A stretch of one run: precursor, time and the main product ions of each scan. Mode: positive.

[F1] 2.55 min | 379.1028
ProductMz|I(rel)
128.9026|391
161.1937|400
247.0605|412
248.1345|398
250.1492|468
254.0952|372
259.2871|414
267.3094|415
287.2188|2435
291.0940|762
292.0168|1459
294.0255|446
296.9980|651
305.2314|475
319.1755|2252
320.1197|567
321.0087|10000
333.4152|778
347.1672|2617
361.3052|5107
362.2297|1092
370.8237|4036

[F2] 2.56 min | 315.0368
ProductMz|I(rel)
187.2383|596
219.2001|497
233.1828|334
242.1903|343
255.1113|1481
269.2576|877
283.1030|4951
287.1444|5566
297.1951|10000
298.1868|1287
300.1483|308

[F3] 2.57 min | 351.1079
ProductMz|I(rel)
121.9082|2915
128.9534|10000
164.9204|7650
171.1203|6781
235.9826|9296
249.8902|3039
268.8952|5810
288.0630|3152
348.8636|2781

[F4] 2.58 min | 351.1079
ProductMz|I(rel)
122.8969|1225
147.0994|1841
166.1761|1830
172.1164|3425
192.1768|2252
210.1898|2538
228.1081|1239
231.9395|3349
245.2321|1549
254.2073|2552
261.1775|1472
267.2791|1246
268.0286|1210
268.8465|5374
275.1596|2344
290.9737|2031
292.0518|2194
293.0800|1653
307.1115|2991
309.0876|2931
319.0793|10000
333.2951|9934

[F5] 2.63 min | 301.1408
ProductMz|I(rel)
128.9537|861
136.9499|409
241.0965|995
245.0788|897
255.1131|10000
283.1083|1996

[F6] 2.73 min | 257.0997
ProductMz|I(rel)
71.0441|385
117.1485|1860
159.0674|10000
175.2043|384
183.1294|352
198.1195|485
211.2345|2491
213.2126|401
214.2548|698
225.1720|1140
238.2100|416

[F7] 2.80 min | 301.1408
ProductMz|I(rel)
128.9537|529
136.9501|53
139.1122|85
218.9412|77
240.2331|67
241.1438|188
242.1457|110
245.0772|100
255.1130|867
256.1181|85
272.1495|99
283.1078|101
284.1142|64
301.1440|10000

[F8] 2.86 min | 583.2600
ProductMz|I(rel)
285.1175|249
295.1019|659
296.1460|1039
297.1190|7656
298.1903|604
299.1930|3479
501.1939|629
539.2326|988
540.2341|296
565.2883|997
566.3248|669
583.2581|10000

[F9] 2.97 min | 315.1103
ProductMz|I(rel)
85.0483|1858
134.9246|439
156.1831|363
241.1812|615
255.1217|10000
256.1944|1573
256.9654|326
273.1297|336
279.1932|330
283.1338|8496
297.2530|3916
298.2434|486

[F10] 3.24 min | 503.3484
ProductMz|I(rel)
128.9532|4306
157.9917|778
164.9204|1120
164.9314|561
222.7816|726
264.2687|10000
265.2718|2828
280.2632|2018
283.1875|1122
289.1780|3617
338.9667|4047
362.9226|784
442.6875|680
469.1798|665
478.7743|699
482.6813|723
485.3262|1044

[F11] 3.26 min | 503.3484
ProductMz|I(rel)
242.1792|716
265.3111|2512
280.2930|2961
281.3344|1522
283.3067|3851
289.2019|5363
339.8530|919
421.0300|8367
422.0056|766
431.1327|887
439.3104|849
440.6989|754
442.9200|3700
443.9752|721
445.1376|1705
457.2448|875
459.1167|1479
461.1794|742
471.3763|2396
485.3037|10000
486.3129|2892
494.8779|707

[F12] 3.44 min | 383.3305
ProductMz|I(rel)
109.0997|644
145.1248|553
157.0177|1152
177.1920|688
205.1924|1046
229.0671|1328
239.1982|1141
243.1390|673
253.1861|569
281.1906|645
301.0685|775
309.2278|801
323.3416|2405
324.4024|706
325.3919|1584
333.0996|620
337.4073|1229
347.3386|1205
348.2905|867
351.0785|579
365.2430|10000
366.2128|3433

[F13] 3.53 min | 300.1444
ProductMz|I(rel)
86.0958|539
161.1700|358
176.1251|370
198.1387|645
216.2642|694
230.2670|347
240.2542|1395
258.2925|758
259.2787|587
268.2079|971
273.0781|461
282.2641|3030
283.2055|10000

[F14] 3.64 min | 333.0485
ProductMz|I(rel)
147.0927|452
173.1741|351
181.0434|488
198.1801|574
201.2256|1571
212.0012|405
217.2602|1083
221.0929|908
251.0424|2983
253.1247|1085
275.2826|758
277.3084|547
279.2631|450
287.2899|827
288.2011|1056
291.2614|1178
292.2660|391
297.2796|1588
303.1350|383
305.1455|1448
315.3076|10000
316.3593|569

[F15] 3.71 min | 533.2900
ProductMz|I(rel)
357.2982|889
368.9674|585
401.3082|804
413.3441|617
433.4829|476
443.2704|1354
446.4117|564
448.0759|585
451.2190|891
469.2794|1842
471.4379|562
473.4204|805
474.3964|712
475.3691|1125
479.4833|577
493.1400|464
497.4515|1829
500.7147|687
501.3982|3403
515.3073|10000
516.4092|1583
524.9022|1043

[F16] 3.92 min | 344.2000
ProductMz|I(rel)
85.0630|816
226.1974|367
241.3061|695
244.1681|314
255.1253|320
271.2859|335
273.1771|374
284.1586|3271
285.1955|10000
286.2311|812
288.2729|358
302.2648|403
312.1674|1226
326.3123|1700
327.2654|2112

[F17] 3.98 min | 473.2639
ProductMz|I(rel)
181.1008|326
237.2474|392
345.2454|453
351.3923|316
357.3160|558
365.3104|346
375.1251|353
377.3021|898
382.9992|314
390.9828|335
409.2625|373
413.1462|1421
415.2560|1025
417.2775|1209
418.4780|304
419.4142|793
427.3117|840
429.3822|373
437.3116|5874
454.4447|795
455.3239|10000
456.3066|330

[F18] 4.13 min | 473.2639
ProductMz|I(rel)
193.1329|968
227.0154|897
251.2992|1041
253.1470|1235
323.3421|818
357.1557|3455
361.2097|999
363.2939|806
377.3293|1133
388.8060|1239
409.3561|1705
413.0710|2654
415.3083|3621
416.1652|2649
417.1590|2915
428.6995|1809
430.4397|809
437.3736|4585
450.3902|1598
455.3843|10000
456.2535|1943
464.3721|1116

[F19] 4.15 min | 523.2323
ProductMz|I(rel)
265.3068|650
266.8528|763
348.3941|422
363.1248|557
365.3542|644
407.3070|933
434.9436|439
438.0550|1038
438.7870|837
441.0919|465
447.4177|431
449.3196|561
463.1515|2479
465.2371|10000
479.1300|1285
485.3173|985
487.1538|831
491.3795|848
492.7114|461
504.4814|5732
505.3759|5645
506.4796|842

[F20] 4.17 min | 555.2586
ProductMz|I(rel)
172.1125|1246
197.0578|2582
218.1380|1138
218.1778|1139
222.8284|1192
239.0472|3202
245.0925|4306
264.2682|4154
281.0594|1244
301.1565|2229
310.7166|1162
401.2061|4979
419.2192|3810
423.0002|10000
439.0656|1167
470.1410|2642
495.1249|1513
497.2105|1832
499.0304|4130
525.0897|1276
537.5660|4265
543.3450|1179

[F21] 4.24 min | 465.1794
ProductMz|I(rel)
387.1057|4275
409.0529|10000
433.0766|7075
447.2648|571

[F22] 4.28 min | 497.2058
ProductMz|I(rel)
196.9761|1249
401.1807|4424
419.1412|10000
440.1068|487
441.0894|787
447.1379|2211
465.1332|5303
479.1582|2698

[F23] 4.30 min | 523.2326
ProductMz|I(rel)
403.2926|370
463.0933|668
465.2061|10000
504.5133|1707
505.3957|1122

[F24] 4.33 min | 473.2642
ProductMz|I(rel)
95.0853|2847
109.1017|2775
113.8943|2009
127.8910|2160
155.8223|2167
180.0460|2097
259.0907|2519
295.1503|2096
308.9387|2475
337.3569|2020
357.1467|5762
409.1761|10000
413.3490|2441
417.2140|4403
436.7160|2422
437.3402|5361
440.4071|2418
455.3537|4739

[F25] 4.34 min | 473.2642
ProductMz|I(rel)
203.2398|356
321.1498|465
357.4191|848
358.2528|478
363.3000|643
371.3775|626
377.3264|580
389.1511|626
391.1036|720
409.3476|704
413.2251|1741
415.1142|1742
416.2419|376
417.2310|2234
419.4854|1454
427.3064|1260
429.2337|1077
437.3636|6011
438.4347|402
441.4314|576
455.3178|10000
456.2173|528

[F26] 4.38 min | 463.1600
ProductMz|I(rel)
275.0083|1207
351.0394|2126
407.1018|10000
463.1649|2554

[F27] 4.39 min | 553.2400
ProductMz|I(rel)
99.0116|677
165.1511|646
169.1588|630
234.7938|794
295.1379|642
304.8799|755
379.8961|789
388.1953|1766
395.4382|640
409.1187|1725
410.1191|2542
433.1554|1143
434.1571|3337
439.1278|2917
465.1826|2123
466.1822|6802
468.7646|796
473.4199|662
494.9850|656
495.1898|10000
535.2668|1115
553.2460|1742

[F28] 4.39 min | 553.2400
ProductMz|I(rel)
409.2160|311
465.1940|7842
466.2033|7266
495.2220|10000
535.4090|730

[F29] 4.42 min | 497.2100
ProductMz|I(rel)
97.0047|1719
167.0469|901
181.0263|1241
189.0314|2117
195.0419|2051
196.0452|1077
197.0575|4927
241.0627|1536
245.0938|10000
301.1566|3667
313.1204|828
314.1235|1462
369.1827|802
370.1862|3618
371.1892|1212
391.1071|597
401.2087|5503
419.2193|1675
439.1281|1039
440.1316|4607
441.1342|2286
447.1699|1220

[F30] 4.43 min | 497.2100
ProductMz|I(rel)
197.0503|1207
370.2281|534
371.1733|305
401.2194|4685
419.2397|10000
439.1470|1020
440.1441|4070
441.1429|2810
447.1470|2303
465.1629|5269
479.2035|2605

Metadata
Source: Homo sapiens
MS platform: LTQ Velos ETD
Method: LC-MS/MS lipidomics positive mode
Material: blood plasma
Clinical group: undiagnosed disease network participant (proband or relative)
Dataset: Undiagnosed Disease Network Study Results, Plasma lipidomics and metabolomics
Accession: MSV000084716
